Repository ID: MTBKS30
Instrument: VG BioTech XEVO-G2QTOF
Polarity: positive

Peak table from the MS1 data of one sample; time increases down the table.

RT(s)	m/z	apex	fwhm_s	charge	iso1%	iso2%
386	169.980	2.3e2	2	-	-	-
386	483.249	2.0e2	3	-	-	-
386	453.273	1.3e2	6	-	-	-
387	710.241	4.7e2	4	1	40	-
387	431.223	1.4e2	5	-	-	-
387	592.233	1.4e2	4	-	-	-
387	184.988	1.3e2	4	-	-	-
387	276.623	4.3e2	4	-	-	-
387	689.336	1.7e2	4	-	-	-
387	549.208	1.4e2	3	-	-	-
387	251.143	1.4e2	3	-	-	-
387	544.219	1.1e2	3	-	-	-
388	547.200	2.3e2	4	-	-	-
388	295.222	1.1e2	4	-	-	-
389	443.311	2.9e2	3	-	-	-
389	692.378	2.0e2	3	-	-	-
389	537.251	1.1e2	5	-	-	-
390	691.378	2.4e2	3	-	-	-
390	449.104	2.2e2	5	-	-	-
390	419.258	2.2e2	4	-	-	-
390	505.225	1.8e2	4	-	-	-
390	407.288	1.8e2	3	-	-	-
390	171.139	1.8e2	7	-	-	-
390	619.335	1.7e2	3	-	-	-
390	691.350	1.6e2	3	-	-	-
390	559.224	3.2e2	3	-	-	-
390	545.199	1.6e2	4	-	-	-
390	437.259	1.1e2	5	-	-	-
391	527.199	1.7e2	2	-	-	-
391	403.232	1.2e2	1	-	-	-
391	620.308	2.8e2	3	-	-	-
391	291.650	1.9e2	2	-	-	-
391	142.118	1.8e2	3	-	-	-
391	164.036	1.3e2	8	-	-	-
391	270.643	3.5e2	5	-	-	-
391	579.187	1.8e2	2	-	-	-
392	619.309	3.4e2	5	-	-	-
392	541.217	3.1e2	4	1	35	-
392	425.305	2.3e2	3	-	-	-
392	663.413	2.1e2	4	-	-	-
